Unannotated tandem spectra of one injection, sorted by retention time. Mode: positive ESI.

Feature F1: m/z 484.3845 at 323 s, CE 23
166.9007 52
182.9352 51
368.1481 51
400.1688 55
428.2871 96
429.8245 53
447.4259 64
467.3584 100

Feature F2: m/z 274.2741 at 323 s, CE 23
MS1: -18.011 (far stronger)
64.1409 6
77.1358 5
77.5613 6
96.7194 5
98.8190 5
99.2532 5
117.2777 5
223.4215 5
274.2738 100

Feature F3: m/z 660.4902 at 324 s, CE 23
270.2421 56
387.4747 60
643.4614 100
660.4838 93

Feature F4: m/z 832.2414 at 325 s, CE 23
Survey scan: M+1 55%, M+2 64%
107.9669 9
118.9725 8
163.1052 8
221.0843 9
239.0955 19
281.0513 11
295.1039 8
299.0613 38
309.9547 8
355.0698 100
356.1178 10
359.0285 16
415.0357 17
429.0891 13
503.1074 9
619.2817 7
630.9358 7
646.1320 8

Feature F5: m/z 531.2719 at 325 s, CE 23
131.0985 10
262.2174 11
395.0372 10
438.9384 10
451.1280 11
462.0592 11
466.1693 10
482.3509 11
531.2712 100

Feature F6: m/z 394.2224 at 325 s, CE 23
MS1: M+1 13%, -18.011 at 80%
71.8923 83
76.8817 74
82.9749 77
174.0979 90
194.2288 70
209.1169 100
294.8108 98
356.9373 99

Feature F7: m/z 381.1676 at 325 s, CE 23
200.1971 3
308.8060 2
381.1673 100

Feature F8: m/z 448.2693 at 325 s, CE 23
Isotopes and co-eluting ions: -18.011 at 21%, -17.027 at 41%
77.0728 55
202.0656 100
208.0792 57
228.9414 71
252.2802 57
323.2734 64
346.0830 66
430.1499 91

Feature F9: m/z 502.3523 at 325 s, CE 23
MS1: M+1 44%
100.9176 41
160.8393 40
218.7602 38
239.0963 44
292.8645 38
299.0614 91
359.0280 51
402.2859 44
415.0366 100
421.7290 39
437.4589 36
472.5081 41

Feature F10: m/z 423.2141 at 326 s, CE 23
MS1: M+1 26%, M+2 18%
58.0069 2
74.9434 2
214.2496 3
423.2141 100

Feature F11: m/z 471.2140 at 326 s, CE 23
69.8978 9
213.1964 8
237.1335 11
331.7422 8
429.6646 9
471.2147 100

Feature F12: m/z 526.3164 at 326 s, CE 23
56.0524 44
79.9231 50
118.8353 47
122.1231 51
133.0863 59
153.8372 52
202.0656 73
327.2010 100

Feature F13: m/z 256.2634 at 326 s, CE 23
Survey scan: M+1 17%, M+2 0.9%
256.2632 100

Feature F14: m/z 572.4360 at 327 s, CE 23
133.0860 100
153.9551 47
237.0420 46
289.3115 53
313.7256 59
430.4555 56
515.8589 51
555.4120 78
572.4378 73

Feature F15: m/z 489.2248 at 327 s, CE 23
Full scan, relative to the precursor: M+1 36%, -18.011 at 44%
61.9041 3
202.0890 5
233.8498 3
242.0401 3
471.4039 3
489.2252 100

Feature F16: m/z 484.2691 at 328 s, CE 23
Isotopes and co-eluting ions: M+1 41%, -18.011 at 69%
82.0961 16
167.8250 15
185.9992 17
186.8274 16
266.1978 17
399.1786 27
467.3578 18
484.2731 100

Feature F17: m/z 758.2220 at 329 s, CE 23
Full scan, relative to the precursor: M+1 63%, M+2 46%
97.9230 4
105.1265 3
117.9438 4
149.0450 10
167.0556 11
184.0737 9
202.0887 7
211.9404 3
215.9038 4
221.0850 11
225.0433 12
228.9529 3
238.7941 4
239.0952 15
249.1276 4
264.0459 4
281.0510 34
295.1020 5
299.0403 5
299.0619 100
341.0179 9
347.6507 4
355.0698 31
359.0281 33
415.0370 37
429.0890 66
503.1072 51
562.7633 5
716.8854 4
758.2187 8

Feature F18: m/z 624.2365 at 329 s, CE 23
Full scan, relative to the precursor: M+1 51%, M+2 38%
104.1433 88
148.9395 100
270.9478 93
272.7208 96

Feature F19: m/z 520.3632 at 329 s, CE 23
111.0512 64
176.1710 51
202.0888 100
300.0621 58
495.9834 51

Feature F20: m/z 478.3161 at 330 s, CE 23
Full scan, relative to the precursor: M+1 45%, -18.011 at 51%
60.0607 92
148.9464 98
220.8952 100
345.9532 99
398.7916 98

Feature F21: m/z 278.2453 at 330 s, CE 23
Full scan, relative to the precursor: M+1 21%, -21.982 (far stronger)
54.9086 17
65.9534 19
171.0518 16
184.0845 16
263.1622 18
278.2452 100

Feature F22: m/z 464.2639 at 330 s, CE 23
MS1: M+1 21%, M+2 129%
58.8002 72
63.6642 86
75.6683 69
76.2982 75
85.4258 98
90.7295 71
93.5338 80
119.7428 82
138.7409 100
210.1858 85
244.0535 77
259.3243 81
330.6131 86
334.4836 76

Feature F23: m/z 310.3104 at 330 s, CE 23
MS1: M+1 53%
80.9478 7
167.8353 6
277.9651 7
293.2838 12
310.3104 100

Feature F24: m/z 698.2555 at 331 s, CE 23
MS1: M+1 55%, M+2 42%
221.0851 64
225.0432 36
239.0952 67
295.1026 100
333.9164 31
369.1235 53
504.4628 42
634.3942 33
693.7220 30

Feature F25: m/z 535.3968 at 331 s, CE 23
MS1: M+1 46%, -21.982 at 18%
77.0966 3
83.0676 3
146.1153 4
176.0547 3
281.0511 4
299.0615 6
405.7433 3
465.9772 3
503.1057 5
535.3966 100

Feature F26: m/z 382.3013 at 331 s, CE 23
51.9270 9
66.0194 8
129.8955 10
169.9793 10
192.1460 9
246.1756 8
382.3013 100

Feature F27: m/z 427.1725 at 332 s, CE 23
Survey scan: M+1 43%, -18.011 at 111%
70.9442 6
156.0330 6
202.0890 10
367.9424 6
371.2219 11
386.4604 7
427.1723 100

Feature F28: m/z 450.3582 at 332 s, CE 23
54.2883 53
63.7945 55
64.2146 61
71.4797 66
81.4639 57
120.7274 60
139.6411 51
146.5464 60
202.0657 100
274.8296 56
356.5682 53
398.3469 61

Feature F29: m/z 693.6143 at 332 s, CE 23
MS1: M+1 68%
228.8972 3
242.9021 3
303.0817 3
337.8470 3
352.2831 3
693.6129 100

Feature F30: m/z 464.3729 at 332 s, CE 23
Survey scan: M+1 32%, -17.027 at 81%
68.8867 100
108.8591 87
169.9826 99
171.8509 91
251.8822 89

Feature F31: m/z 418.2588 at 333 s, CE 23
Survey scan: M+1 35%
52.5933 93
52.7005 100
67.2426 80
74.7009 99
85.7556 90
91.1924 85

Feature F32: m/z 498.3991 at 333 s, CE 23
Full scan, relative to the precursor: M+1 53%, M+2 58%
202.0890 94
371.4229 43
431.1692 100
481.3706 65
495.0246 52

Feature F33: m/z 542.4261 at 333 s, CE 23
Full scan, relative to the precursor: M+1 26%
133.0862 58
309.9997 38
389.3528 31
451.9184 44
525.4004 100
542.4276 54

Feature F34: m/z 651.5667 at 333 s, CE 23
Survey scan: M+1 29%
94.8844 12
205.9893 12
334.0909 12
351.3010 23
369.3111 20
651.5675 100

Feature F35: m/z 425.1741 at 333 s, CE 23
127.8901 9
290.7421 12
339.7318 11
360.1486 11
402.2986 10
407.2955 11
425.1738 100

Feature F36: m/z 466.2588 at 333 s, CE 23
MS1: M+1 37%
50.9745 66
142.9062 60
153.0510 53
171.0277 55
202.0890 100
281.1357 53

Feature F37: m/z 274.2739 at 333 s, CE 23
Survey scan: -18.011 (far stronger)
101.0474 5
116.0255 5
202.0657 8
202.0883 5
258.2943 5
265.8588 4
274.2740 100

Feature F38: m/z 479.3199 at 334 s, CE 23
91.9489 78
108.8503 96
114.8826 100
134.9424 85
149.9873 87
337.1471 96

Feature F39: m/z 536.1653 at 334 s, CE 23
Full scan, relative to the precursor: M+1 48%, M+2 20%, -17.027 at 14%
223.2139 26
281.0515 37
299.0609 100
357.2930 20
384.7256 23
414.0874 25
415.0378 43
452.9245 21
503.1068 41

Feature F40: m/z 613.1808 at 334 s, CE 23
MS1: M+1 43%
202.0657 48
356.0702 60
357.0668 65
358.0687 100

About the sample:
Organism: Homo sapiens
Acquired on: Thermo Orbitrap Exploris 240
Study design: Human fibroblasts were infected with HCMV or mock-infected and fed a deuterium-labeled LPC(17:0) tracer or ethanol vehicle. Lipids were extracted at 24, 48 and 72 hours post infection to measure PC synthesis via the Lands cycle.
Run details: strain: HFF-hTERT fibroblasts; material: cultured fibroblast cells; treatment: HCMV infection (TB40/E-GFP); time: 48 hours post infection
Data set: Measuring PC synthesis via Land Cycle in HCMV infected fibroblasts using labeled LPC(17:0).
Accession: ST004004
